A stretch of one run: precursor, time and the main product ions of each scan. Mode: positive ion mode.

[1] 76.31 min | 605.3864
strong (>30%): 605.3871
medium (5-30%): 80.9483 90.9771 216.9227
weak (<5%): 56.0433 62.9823 128.9532 158.9639 206.8941 226.9507 268.7032 354.2117 491.1493

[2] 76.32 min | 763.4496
strong (>30%): 198.9741 226.9514
medium (5-30%): 80.9483 90.9771 120.9664 158.9641 164.0085 216.9221 216.9847 218.9194 299.1950 435.1877 487.2448 623.4969 763.4448
weak (<5%): 82.9453 176.9924 509.2260 621.4845 622.4868

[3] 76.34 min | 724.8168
strong (>30%): 90.9771 226.9503 454.7227 468.7386 482.7538 576.7074
medium (5-30%): 80.9484 158.9640 198.9568 198.9744 216.9226 456.7016 467.7444 481.7576 484.7352 502.7464 504.7809 505.7500 518.7872 526.7090 541.7700 542.7059 544.7900 549.8120 556.7182 562.6899 578.6896 590.7190

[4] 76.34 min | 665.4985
strong (>30%): 148.0133 540.4752 558.4855
medium (5-30%): 80.9484 90.9771 130.0028 158.9640 198.9567 216.9230 226.9514 541.4788 548.6737 559.4895
weak (<5%): 530.6656 549.6763 562.6904

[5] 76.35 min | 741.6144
strong (>30%): 90.9770 216.9227 709.5883 741.6133
medium (5-30%): 80.9483 158.9643 195.0029 226.9513 710.5870
weak (<5%): 57.0342 57.0705 62.9824 81.0704 82.9453 146.9821 184.0729 198.9570 206.8933 218.9200 299.0603 430.8533 547.4698 709.4647

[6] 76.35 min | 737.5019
strong (>30%): 737.5020
medium (5-30%): 80.9485 90.9771 158.9638 198.9735 216.9239 226.9507
weak (<5%): 62.9826 74.9986 82.9458 102.9415 120.9667 164.0096 168.0659 198.9596 218.9202 269.9016 295.1433 543.1227 595.4706 596.4686

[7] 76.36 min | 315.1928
strong (>30%): 254.2119 254.2482 269.2667
medium (5-30%): 62.9824 84.0813 102.9484 116.9643 144.9951 163.0057 255.1574 255.2150 268.2634 270.2426
weak (<5%): 70.0658 80.9481 197.9202 215.0889 219.8760 220.8829 270.2704

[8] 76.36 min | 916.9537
strong (>30%): 90.9770 158.9640 216.9223 226.9514 381.8710 395.8857 409.9036
medium (5-30%): 80.9484 82.9454 146.9816 198.9570 236.7987 286.9895 319.8329 333.8505 337.8457 351.8605 364.8688 367.8563 410.8573 418.9180 440.7924 454.8084 456.7872 468.8264 470.8010 498.8318 534.3848

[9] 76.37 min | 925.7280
strong (>30%): 925.7318
medium (5-30%): 90.9770 158.9640 216.9221 226.9516
weak (<5%): 69.8890 80.9485 82.9453 85.9542 86.0970 218.9201 240.7926 264.9092 350.0745 352.8983 650.7240 652.7189 748.4111 786.4819 805.8559

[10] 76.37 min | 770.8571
strong (>30%): 90.9770 226.9515 468.7379 482.7539 496.7697
medium (5-30%): 66.9048 66.9087 80.9484 158.9642 184.0735 216.9225 454.7233 480.7590 481.7564 483.7544 494.7747 495.7736 497.7683 498.7466 510.7825 516.7585 558.8116 572.8233
weak (<5%): 307.1355 469.7360 512.7687 530.7745 578.7955

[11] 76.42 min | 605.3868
strong (>30%): 605.3872
medium (5-30%): 80.9485 90.9772 216.9225
weak (<5%): 128.9533 158.9638 184.9372 206.8938 218.9200 219.9768 226.9520 236.9948 264.8526 534.6493 602.7982

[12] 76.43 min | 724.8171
strong (>30%): 90.9771 158.9640 454.7226 468.7378 482.7544 504.7806 576.7084
medium (5-30%): 80.9484 198.9566 216.9227 218.9207 226.9516 440.7069 484.7361 490.7636 502.7443 505.7523 518.7916 519.7637 526.7070 542.7017 544.7869 548.6742 549.8072 556.7186 562.6898 578.6863 590.7219

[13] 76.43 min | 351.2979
strong (>30%): 290.2454
medium (5-30%): 139.0155 272.9811 274.9793 291.2492 336.2750 351.2975
weak (<5%): 82.0268 292.2614 322.9034 340.9129

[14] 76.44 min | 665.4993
strong (>30%): 148.0133 540.4752 558.4853
medium (5-30%): 80.9485 90.9771 130.0029 158.9639 198.9563 216.9227 226.9516 541.4783 548.6767 559.4893
weak (<5%): 530.6663 562.6897

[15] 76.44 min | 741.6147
strong (>30%): 216.9226 709.5887 741.6141
medium (5-30%): 80.9483 90.9771 158.9640 184.0734 195.0026 226.9515 710.5898
weak (<5%): 82.9454 146.9816 198.9564 206.8947 218.9211 376.4302

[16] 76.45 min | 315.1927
strong (>30%): 254.2118 254.2480 269.2667
medium (5-30%): 62.9824 67.0000 102.9487 116.9642 144.9950 163.0058 255.1569 255.2157 270.2428
weak (<5%): 70.0657 80.9485 84.0815 215.0893 218.1908 255.2512 268.2631 270.2699

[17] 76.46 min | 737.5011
strong (>30%): 737.5029
medium (5-30%): 80.9485 90.9771 158.9638 164.0089 198.9755 216.9239 226.9513
weak (<5%): 55.9670 62.9826 81.0707 82.9453 120.9667 177.7842 186.9354 198.9580 218.9187 219.8720 521.3009 528.3234 555.7000 595.4747 596.4701 631.9305

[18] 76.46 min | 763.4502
strong (>30%): 198.9743 226.9514
medium (5-30%): 90.9770 120.9662 158.9644 164.0082 216.9230 216.9852 218.9198 299.1960 435.1868 487.2430 509.2249 623.4957 763.4440
weak (<5%): 80.9484 82.9453 176.9927 621.4814 622.4877

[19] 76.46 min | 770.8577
strong (>30%): 90.9770 226.9514 468.7377 482.7538 496.7698
medium (5-30%): 80.9483 158.9637 184.0733 216.9222 307.1350 443.1299 454.7227 467.7422 480.7569 481.7585 483.7583 495.7742 497.7700 498.7521 510.7854 516.7593 540.7952 558.8004 572.8209
weak (<5%): 464.7451 470.7180 484.7369 564.7802

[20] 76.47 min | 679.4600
strong (>30%): 679.4604
medium (5-30%): 90.9772 528.6874 562.6920 576.7070
weak (<5%): 66.9397 66.9436 80.9484 148.0136 158.9638 198.9577 216.9229 226.9509 339.1571 498.6762 530.6719 533.6558 534.6622 544.6844 546.6901 548.6766 560.7178 561.6910 563.6885 564.6777 572.5008 577.7037 578.6902

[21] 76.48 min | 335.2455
strong (>30%): 238.2164 274.1931 303.1411
medium (5-30%): 62.9825 80.9483 82.9453 85.9461 90.9771 102.9488 103.9566 116.9643 119.9514 130.9799 132.9592 219.8754 220.8839 239.2209 275.1969 308.8098 320.9051 324.8553 324.8996 333.1515
weak (<5%): 57.0706 130.9695 144.9591 208.8838 236.8780

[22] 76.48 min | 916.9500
strong (>30%): 67.0690 90.9770 158.9639 216.9228 226.9517 381.8698 395.8856 409.9022
medium (5-30%): 67.0650 80.9483 82.9454 122.8309 198.9575 286.9912 319.8326 333.8486 337.8443 351.8597 364.7369 427.9102 440.7932 454.8080 468.8260 470.8023 498.8338 512.8555 526.8644 831.1601

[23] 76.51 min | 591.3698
strong (>30%): 591.3713
medium (5-30%): 80.9483 90.9771 158.9644 216.9223 226.9517 545.3602
weak (<5%): 57.0703 62.9823 82.9448 125.1246 186.0169 301.0655 357.1303 552.9493

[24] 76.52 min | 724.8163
strong (>30%): 90.9771 158.9639 226.9510 454.7217 468.7386 482.7538 576.7076
medium (5-30%): 80.9484 198.9569 198.9730 216.9229 218.9194 440.7076 484.7343 502.7446 504.7782 518.7903 519.7653 541.7688 542.6992 544.7930 548.6736 549.8108 556.7175 562.6954 578.6895 590.7227 592.7033

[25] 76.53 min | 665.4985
strong (>30%): 148.0133 540.4750 558.4854
medium (5-30%): 80.9483 90.9771 130.0028 158.9637 198.9568 216.9227 226.9515 541.4778 548.6794 559.4902
weak (<5%): 62.9824 500.4812 549.6753 562.6927

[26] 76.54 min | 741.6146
strong (>30%): 90.9771 216.9229 226.9512 709.5897 741.6143
medium (5-30%): 80.9484 158.9640 195.0030 218.9205 710.5903
weak (<5%): 57.0707 62.9823 71.0861 81.0704 82.9455 86.0969 109.1015 184.0737 206.8939 264.1714 340.2882 432.1543 611.1848 673.4434 730.4203

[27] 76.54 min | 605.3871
strong (>30%): 605.3877
medium (5-30%): 80.9483 90.9771 158.9641 216.9228
weak (<5%): 57.0705 62.9823 82.9452 206.8936 218.9171 226.9514 452.9341 480.8311

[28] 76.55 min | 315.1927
strong (>30%): 254.2119 254.2481 269.2666
medium (5-30%): 66.9632 84.0814 102.9484 144.9953 163.0052 255.2151 255.2511 270.2428 270.2708
weak (<5%): 62.9824 70.0658 80.9486 116.9640 215.0894 255.1577 268.2642 308.8082

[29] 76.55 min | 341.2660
strong (>30%): 341.2658
medium (5-30%): 220.8837 234.8993 248.9151 280.2270
weak (<5%): 57.0706 59.0499 62.9825 69.0705 80.9481 90.9770 91.0576 102.9484 144.9951 163.0056 203.8806 208.8842 218.8672 236.8787 249.9154 250.8931 262.9242 266.9252 282.8761 283.9216 296.2932 312.9213 330.9329

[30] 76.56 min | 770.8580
strong (>30%): 158.9639 226.9516 482.7538 496.7694
medium (5-30%): 80.9484 90.9770 184.0735 216.9229 307.1357 443.1283 454.7213 468.7381 481.7574 483.7514 495.7733 498.7516 516.7593 558.8027 572.8286
weak (<5%): 362.9265 480.7557 494.7732 497.7668 510.7853 512.7642 528.7540 530.7736 578.7906

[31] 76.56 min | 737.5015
strong (>30%): 737.5027
medium (5-30%): 67.0031 80.9484 90.9770 158.9641 226.9513
weak (<5%): 62.9824 120.9666 146.9819 164.0091 198.9580 198.9755 216.9241 331.3902 339.1594 496.7304

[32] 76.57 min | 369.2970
strong (>30%): 369.2982
medium (5-30%): 90.9771 164.9203 326.8515 344.8629
weak (<5%): 59.0499 80.9486 82.9456 101.0602 183.0625 187.0970 203.8810 209.0793 219.8760 232.9071 236.8790 285.8161 297.8171 299.8600 301.1413 301.2112 307.2444 308.8429 311.0587 312.9144 313.8806 340.9135 345.8629

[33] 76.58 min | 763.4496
strong (>30%): 198.9742
medium (5-30%): 80.9483 90.9771 120.9660 158.9637 164.0084 216.9224 216.9846 218.9195 226.9515 299.1947 435.1881 487.2421 509.2254 623.5004 763.4470
weak (<5%): 82.9453 146.9814 176.9922 621.4819 622.4924

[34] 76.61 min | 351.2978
strong (>30%): 290.2451
medium (5-30%): 139.0152 272.9820 274.9791 291.2483 336.2748 351.2972
weak (<5%): 292.2605 340.9127

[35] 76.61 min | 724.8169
strong (>30%): 90.9772 226.9510 454.7231 468.7387 482.7544 504.7809 556.7159 576.7076
medium (5-30%): 80.9485 158.9638 198.9562 198.9744 216.9223 218.9191 440.7073 456.7045 484.7346 502.7475 518.7925 519.7655 542.7010 544.7899 549.8101 560.6763 562.6971 578.6893 590.7240 592.7010

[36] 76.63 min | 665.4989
strong (>30%): 148.0133 540.4748 558.4857
medium (5-30%): 66.9986 80.9484 90.9771 130.0029 158.9644 198.9567 216.9239 226.9519 541.4783 548.6763 559.4860
weak (<5%): 62.9824 549.6763 562.6918

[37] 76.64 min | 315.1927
strong (>30%): 254.2120 254.2482 269.2668
medium (5-30%): 62.9825 102.9485 116.9641 144.9952 163.0054 255.2145 270.2429 270.2710
weak (<5%): 70.0659 84.0814 85.9461 90.9771 197.9201 255.1575 255.2513 268.2635

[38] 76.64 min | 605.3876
strong (>30%): 605.3875
medium (5-30%): 80.9484 90.9770 216.9231
weak (<5%): 82.9456 92.0333 158.9647 198.9561 206.8936 226.9515 545.3718 595.7841

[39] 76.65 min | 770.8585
strong (>30%): 90.9771 226.9516 468.7386 482.7540 496.7701
medium (5-30%): 80.9483 158.9641 184.0734 216.9230 307.1348 454.7242 481.7589 483.7513 484.7340 495.7739 497.7685 498.7523 510.7831 516.7618 530.7738 540.7968 558.8062 564.7827 572.8186
weak (<5%): 469.7367 470.7188 480.7569 496.8421

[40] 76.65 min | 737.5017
strong (>30%): 737.5031
medium (5-30%): 66.9623 80.9484 90.9771 158.9640 198.9736 216.9238 226.9515
weak (<5%): 60.0416 81.0710 82.9454 85.0723 95.0865 120.9665 146.9820 148.1122 164.0085 198.9582 218.9213 274.0008 433.0833 479.9653 491.2626 538.5565 597.4783

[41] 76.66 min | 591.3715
strong (>30%): 591.3711
medium (5-30%): 80.9481 90.9770
weak (<5%): 89.0598 158.9633 172.9788 216.9217 220.7625 226.9511 260.9084 534.6470 545.3608

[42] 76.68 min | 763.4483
strong (>30%): 198.9742 226.9514
medium (5-30%): 67.0290 80.9484 90.9769 120.9665 158.9640 164.0084 216.9219 216.9840 218.9200 299.1949 435.1882 487.2392 509.2228 623.5014 763.4468
weak (<5%): 176.9928 621.4886

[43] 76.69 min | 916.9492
strong (>30%): 90.9770 158.9644 216.9231 226.9513 381.8724 395.8863 409.9034
medium (5-30%): 80.9483 146.9816 198.9558 286.9893 319.8341 333.8481 337.8435 351.8597 352.8964 364.7426 382.7469 413.8973 427.9117 440.7885 454.8084 456.7867 470.8075 484.8160 498.8317 512.8516 580.2863

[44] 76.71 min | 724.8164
strong (>30%): 80.9485 90.9771 158.9644 226.9515 454.7228 468.7378 482.7533 504.7793 576.7050
medium (5-30%): 198.9563 216.9223 218.9194 440.7074 467.7426 469.7369 484.7318 490.7624 502.7450 518.7924 519.7634 528.6891 544.7891 548.6741 549.8121 556.7153 562.6893 578.6853 590.7241

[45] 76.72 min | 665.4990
strong (>30%): 148.0133 540.4749 558.4857
medium (5-30%): 80.9484 90.9771 130.0029 158.9642 198.9566 216.9225 226.9513 541.4771 548.6760 559.4896
weak (<5%): 62.9824 82.9454 549.6780 562.6893

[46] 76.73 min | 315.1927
strong (>30%): 254.2116 254.2479 269.2666
medium (5-30%): 62.9823 102.9485 116.9638 163.0056 255.1569 255.2158 270.2426 270.2701
weak (<5%): 70.0656 84.0814 90.9770 144.9949 218.1900 255.2518 268.2638

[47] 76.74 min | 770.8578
strong (>30%): 90.9770 158.9640 226.9514 468.7388 482.7537 496.7698
medium (5-30%): 80.9483 184.0732 216.9227 443.1297 454.7220 480.7582 481.7595 483.7563 497.7738 498.7463 510.7861 516.7596 558.8055 564.7786 572.8214
weak (<5%): 82.9453 307.1349 448.7498 467.7429 495.7719 527.7856 530.7739

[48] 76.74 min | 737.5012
strong (>30%): 737.5022
medium (5-30%): 80.9486 90.9772 158.9639 198.9756 216.9240 226.9511
weak (<5%): 62.0396 62.9825 69.0703 82.9455 120.9666 146.9818 164.0083 174.1572 218.9207 302.8864 339.1583 353.2700

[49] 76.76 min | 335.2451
strong (>30%): 238.2166 274.1929 303.1403
medium (5-30%): 62.9824 80.9484 82.9454 85.9461 90.9772 102.9486 103.9563 116.9642 131.9875 132.9588 144.9588 144.9955 163.0058 219.8763 275.1967 308.8084 320.9050 324.9009
weak (<5%): 57.0706 119.9507 149.9984 220.8840 306.8465 306.8889 309.8156

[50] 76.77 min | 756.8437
strong (>30%): 80.9483 90.9771 158.9641 184.0734 216.9223 226.9514 688.4849
medium (5-30%): 54.9245 82.9453 86.0972 121.1014 156.8060 167.8596 198.9573 218.9193 427.2075 468.6541 573.0354 689.4839 693.6668

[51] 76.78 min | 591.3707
strong (>30%): 591.3756
medium (5-30%): 80.9483 90.9770 226.9517 545.3636
weak (<5%): 82.9454 158.9642 178.8187 216.9227 218.9213 388.6839

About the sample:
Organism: Bathymodiolus gladius
Mass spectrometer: Q Exactive
Preparation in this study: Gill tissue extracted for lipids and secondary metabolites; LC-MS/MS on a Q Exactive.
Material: gill tissue
Project: Bathymodiolus comp
MassIVE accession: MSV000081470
